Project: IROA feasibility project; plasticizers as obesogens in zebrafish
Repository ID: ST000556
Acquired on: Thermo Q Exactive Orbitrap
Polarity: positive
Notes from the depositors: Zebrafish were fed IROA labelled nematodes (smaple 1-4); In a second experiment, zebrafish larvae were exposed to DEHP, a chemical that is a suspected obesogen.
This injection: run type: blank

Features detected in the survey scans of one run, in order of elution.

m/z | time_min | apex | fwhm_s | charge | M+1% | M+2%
239.127 | 12.89 | 2.1e4 | 3 | - | - | -
321.263 | 12.89 | 2.1e4 | 3 | - | - | -
343.244 | 12.89 | 1.8e4 | 3 | - | - | -
227.128 | 12.89 | 1.2e5 | 3 | 1 | 13 | -
82.537 | 12.89 | 1.1e5 | 2 | - | - | -
73.532 | 12.89 | 2.9e4 | 27 | - | - | -
243.195 | 12.89 | 2.1e4 | 3 | - | - | -
245.150 | 12.91 | 3.6e4 | 21 | - | - | -
572.435 | 12.91 | 2.9e4 | 5 | - | - | -
84.058 | 12.91 | 2.1e4 | 3 | - | - | -
89.506 | 12.91 | 6.1e4 | 1 | - | - | -
288.289 | 12.91 | 5.7e4 | 3 | 1 | 22 | -
253.141 | 12.91 | 4.8e4 | 3 | - | - | -
167.107 | 12.91 | 4.3e4 | 3 | - | - | -
186.185 | 12.91 | 1.8e4 | 3 | - | - | -
267.195 | 12.91 | 1.6e4 | 6 | - | - | -
294.262 | 12.92 | 1.3e5 | 2 | 1 | 19 | -
277.237 | 12.92 | 1.2e5 | 2 | 1 | 18 | -
231.158 | 12.92 | 5.4e4 | 3 | 1 | 13 | 31
139.111 | 12.92 | 2.4e4 | 14 | - | - | -
165.091 | 12.92 | 2.0e4 | 3 | - | - | -
299.220 | 12.92 | 1.2e5 | 3 | 1 | 18 | -
79.018 | 12.93 | 1.3e5 | 4 | - | - | -
528.407 | 12.94 | 5.7e4 | 9 | 1 | 31 | -
397.333 | 12.94 | 2.3e4 | 3 | - | - | -
251.127 | 12.94 | 1.9e4 | 3 | - | - | -
157.083 | 12.94 | 1.6e4 | 21 | - | - | -
182.009 | 12.95 | 2.5e4 | 4 | - | - | -
265.178 | 12.96 | 9.7e4 | 3 | 1 | 15 | -
185.153 | 12.97 | 8.7e4 | 8 | - | - | -
102.028 | 12.97 | 2.6e4 | 2 | - | - | -
361.232 | 12.97 | 1.9e4 | 3 | - | - | -
334.294 | 12.97 | 1.3e5 | 3 | 1 | 17 | -
484.382 | 12.97 | 1.0e5 | 6 | 1 | 26 | -
263.236 | 12.97 | 6.5e4 | 3 | 1 | 18 | -
167.142 | 12.97 | 2.6e4 | 12 | - | - | -
198.624 | 12.97 | 1.8e4 | 3 | - | - | -
396.242 | 12.97 | 1.7e4 | 2 | - | - | -
467.356 | 12.97 | 1.7e4 | 5 | - | - | -
405.224 | 12.97 | 1.7e4 | 6 | - | - | -
89.506 | 12.98 | 6.0e4 | 2 | - | - | -
656.492 | 12.98 | 4.2e4 | 5 | 1 | 47 | -
287.221 | 12.98 | 3.1e4 | 3 | - | - | -
207.630 | 12.98 | 2.0e4 | 3 | - | - | -
234.161 | 12.98 | 2.0e4 | 2 | - | - | -
91.504 | 12.98 | 1.9e4 | 15 | - | - | -
244.263 | 12.98 | 2.6e4 | 3 | - | - | -
250.238 | 12.99 | 8.3e4 | 2 | 1 | 16 | -
179.179 | 12.99 | 1.6e4 | 4 | - | - | -
107.070 | 12.99 | 3.4e4 | 3 | - | - | -
337.161 | 12.99 | 2.0e4 | 2 | - | - | -
215.163 | 13.00 | 6.1e4 | 3 | - | - | -
89.506 | 13.00 | 6.1e4 | 3 | - | - | -
127.111 | 13.00 | 4.2e4 | 3 | - | - | -
286.309 | 13.00 | 3.8e4 | 3 | - | - | -
237.146 | 13.00 | 2.3e4 | 3 | - | - | -
241.107 | 13.00 | 8.0e4 | 2 | 1 | 14 | -
102.091 | 13.00 | 2.3e4 | 276 | - | - | -
79.018 | 13.01 | 1.3e5 | 3 | - | - | -
233.190 | 13.01 | 1.1e5 | 3 | 1 | 17 | -
223.169 | 13.02 | 5.4e4 | 31 | - | - | -
187.148 | 13.02 | 2.0e4 | 28 | - | - | -
227.200 | 13.02 | 8.1e4 | 3 | 1 | 12 | -
314.237 | 13.02 | 2.0e4 | 3 | - | - | -
170.056 | 13.03 | 3.3e4 | 2 | - | - | -
84.058 | 13.03 | 2.3e4 | 6 | - | - | -
441.359 | 13.03 | 4.3e4 | 5 | - | - | -
445.312 | 13.03 | 3.4e4 | 6 | 1 | 28 | -
423.330 | 13.03 | 3.0e4 | 5 | - | - | -
209.190 | 13.03 | 2.1e4 | 3 | - | - | -
271.144 | 13.03 | 1.6e4 | 28 | - | - | -
378.212 | 13.03 | 2.3e4 | 2 | - | - | -
383.166 | 13.03 | 1.6e4 | 2 | - | - | -
177.127 | 13.04 | 1.9e4 | 3 | - | - | -
256.263 | 13.04 | 5.3e4 | 4 | 1 | 15 | -
203.128 | 13.04 | 2.2e4 | 2 | - | - | -
190.098 | 13.04 | 1.8e4 | 3 | - | - | -
241.180 | 13.05 | 2.3e4 | 3 | - | - | -
101.060 | 13.05 | 2.2e4 | 3 | - | - | -
281.172 | 13.05 | 6.4e4 | 3 | 1 | 15 | -
316.284 | 13.05 | 2.5e4 | 3 | - | - | -
84.058 | 13.05 | 2.0e4 | 2 | - | - | -
79.018 | 13.06 | 1.2e5 | 2 | - | - | -
379.303 | 13.06 | 4.9e4 | 9 | 1 | 29 | -
401.288 | 13.07 | 7.9e4 | 6 | 1 | 26 | -
102.028 | 13.07 | 2.3e4 | 13 | - | - | -
572.437 | 13.07 | 1.6e4 | 2 | - | - | -
79.018 | 13.08 | 1.1e5 | 1 | - | - | -
197.190 | 13.08 | 6.9e4 | 11 | 1 | 18 | -
457.203 | 13.08 | 3.0e4 | 3 | - | - | -
84.058 | 13.08 | 2.4e4 | 1 | - | - | -
307.187 | 13.09 | 6.4e4 | 27 | - | - | -
285.205 | 13.09 | 2.2e4 | 21 | - | - | -
85.101 | 13.09 | 1.8e4 | 5 | - | - | -
89.506 | 13.09 | 5.3e4 | 2 | - | - | -
247.226 | 13.09 | 4.5e4 | 4 | - | - | -
79.018 | 13.11 | 1.3e5 | 3 | - | - | -
315.252 | 13.11 | 2.2e4 | 3 | - | - | -
252.196 | 13.11 | 4.6e4 | 3 | 1 | 16 | -
528.408 | 13.11 | 3.4e4 | 3 | 1 | 31 | -
235.168 | 13.11 | 2.6e4 | 4 | - | - | -
337.235 | 13.11 | 1.7e4 | 3 | - | - | -
89.506 | 13.12 | 5.6e4 | 1 | - | - | -
200.201 | 13.13 | 2.5e4 | 5 | - | - | -
277.178 | 13.13 | 2.1e4 | 5 | - | - | -
111.055 | 13.13 | 1.7e4 | 3 | - | - | -
357.261 | 13.13 | 1.2e5 | 5 | 1 | 22 | -
141.091 | 13.13 | 4.6e4 | 3 | - | - | -
249.110 | 13.13 | 2.5e4 | 3 | - | - | -
213.185 | 13.13 | 5.6e4 | 4 | 1 | 16 | -
302.232 | 13.13 | 2.0e4 | 19 | - | - | -
208.099 | 13.14 | 1.6e4 | 4 | - | - | -
217.122 | 13.14 | 1.1e5 | 5 | 1 | 15 | -
255.232 | 13.14 | 3.3e4 | 5 | - | - | -
258.279 | 13.14 | 3.0e4 | 3 | - | - | -
237.184 | 13.14 | 2.0e4 | 32 | - | - | -
167.107 | 13.14 | 1.7e4 | 4 | - | - | -
193.122 | 13.15 | 1.8e4 | 3 | - | - | -
214.253 | 13.16 | 1.2e5 | 4 | 1 | 16 | -
484.382 | 13.16 | 5.1e4 | 3 | 1 | 31 | -
267.195 | 13.16 | 2.5e4 | 5 | - | - | -
79.018 | 13.17 | 1.2e5 | 6 | - | - | -
89.506 | 13.17 | 5.0e4 | 1 | - | - | -
259.167 | 13.17 | 3.3e4 | 17 | - | - | -
312.215 | 13.17 | 3.0e4 | 7 | - | - | -
84.058 | 13.17 | 2.5e4 | 6 | - | - | -
263.161 | 13.17 | 2.1e4 | 5 | - | - | -
286.309 | 13.19 | 2.5e4 | 3 | - | - | -
289.177 | 13.19 | 3.3e4 | 4 | - | - | -
373.256 | 13.20 | 2.4e4 | 3 | - | - | -
77.038 | 13.20 | 2.0e4 | 3 | - | - | -
163.075 | 13.21 | 6.5e4 | 3 | - | - | -
221.117 | 13.21 | 6.3e4 | 3 | 1 | 13 | -
105.033 | 13.21 | 4.6e4 | 3 | - | - | -
295.225 | 13.21 | 2.3e4 | 12 | - | - | -
423.330 | 13.21 | 2.1e4 | 3 | - | - | -
445.312 | 13.21 | 1.9e4 | 3 | - | - | -
172.557 | 13.21 | 1.8e4 | 3 | - | - | -
253.179 | 13.21 | 6.7e4 | 3 | 1 | 16 | -
440.358 | 13.22 | 9.0e4 | 3 | 1 | 29 | -
84.058 | 13.22 | 2.4e4 | 2 | - | - | -
111.055 | 13.22 | 1.6e4 | 3 | - | - | -
91.504 | 13.23 | 2.0e4 | 9 | - | - | -
247.226 | 13.23 | 1.2e5 | 5 | 1 | 18 | -
199.169 | 13.23 | 1.1e5 | 3 | 1 | 15 | -
142.948 | 13.23 | 3.4e4 | 201 | - | - | -
158.040 | 13.24 | 1.7e4 | 7 | - | - | -
107.049 | 13.24 | 1.0e5 | 2 | - | - | -
264.253 | 13.24 | 4.8e4 | 5 | 1 | 21 | -
323.160 | 13.24 | 3.5e4 | 3 | - | - | -
149.059 | 13.25 | 8.5e4 | 3 | 1 | 10 | -
205.122 | 13.25 | 8.0e4 | 3 | 1 | 13 | -
90.507 | 13.25 | 4.2e4 | 2 | - | - | -
200.101 | 13.25 | 2.7e4 | 2 | - | - | -
358.169 | 13.25 | 1.8e4 | 3 | - | - | -
82.022 | 13.26 | 3.4e4 | 7 | - | - | -
167.070 | 13.26 | 1.9e4 | 3 | - | - | -
230.248 | 13.26 | 1.9e4 | 6 | - | - | -
115.075 | 13.26 | 4.0e4 | 3 | - | - | -
379.303 | 13.26 | 2.9e4 | 3 | 1 | 25 | -
396.332 | 13.27 | 1.2e5 | 4 | 1 | 25 | -
401.288 | 13.27 | 4.5e4 | 4 | 1 | 25 | -
193.123 | 13.27 | 3.0e4 | 3 | 1 | 19 | -
79.018 | 13.28 | 1.1e5 | 1 | - | - | -
714.537 | 13.28 | 3.4e4 | 5 | - | - | -
315.252 | 13.28 | 2.6e4 | 3 | - | - | -
90.507 | 13.28 | 4.1e4 | 3 | - | - | -
297.242 | 13.28 | 3.0e4 | 3 | - | - | -
259.189 | 13.30 | 7.0e4 | 3 | 1 | 17 | -
129.055 | 13.30 | 3.4e4 | 2 | - | - | -
147.065 | 13.30 | 3.0e4 | 3 | - | - | -
101.060 | 13.30 | 2.9e4 | 3 | - | - | -
315.195 | 13.31 | 3.5e4 | 3 | 1 | 24 | -
322.271 | 13.31 | 3.1e4 | 3 | - | - | -
267.172 | 13.32 | 3.2e4 | 3 | - | - | -
79.018 | 13.32 | 1.1e5 | 3 | - | - | -
335.279 | 13.32 | 7.8e4 | 4 | 1 | 17 | -
255.232 | 13.32 | 4.4e4 | 3 | - | - | -
85.076 | 13.32 | 4.1e4 | 1 | - | - | -
357.261 | 13.33 | 6.6e4 | 3 | 1 | 20 | -
102.028 | 13.33 | 1.7e4 | 17 | - | - | -
111.055 | 13.33 | 1.7e4 | 3 | - | - | -
89.506 | 13.33 | 5.1e4 | 3 | - | - | -
84.058 | 13.33 | 2.6e4 | 3 | - | - | -
83.040 | 13.33 | 1.7e4 | 36 | - | - | -
129.070 | 13.34 | 5.7e4 | 2 | - | - | -
102.064 | 13.34 | 1.7e4 | 40 | - | - | -
221.117 | 13.35 | 1.1e5 | 3 | 1 | 12 | -
484.382 | 13.35 | 2.1e4 | 3 | - | - | -
193.123 | 13.35 | 3.4e4 | 3 | 1 | 15 | -
378.213 | 13.35 | 3.2e4 | 3 | - | - | -
163.075 | 13.36 | 3.6e4 | 3 | - | - | -
313.233 | 13.37 | 1.3e5 | 4 | 1 | 22 | -
383.165 | 13.37 | 9.1e4 | 3 | 1 | 23 | -
82.022 | 13.37 | 3.5e4 | 7 | - | - | -
84.058 | 13.37 | 2.4e4 | 2 | - | - | -
143.143 | 13.37 | 2.4e4 | 6 | - | - | -
308.279 | 13.37 | 1.3e5 | 4 | 1 | 19 | -
291.253 | 13.37 | 1.1e5 | 4 | 1 | 19 | -
282.279 | 13.38 | 3.1e4 | 3 | - | - | -
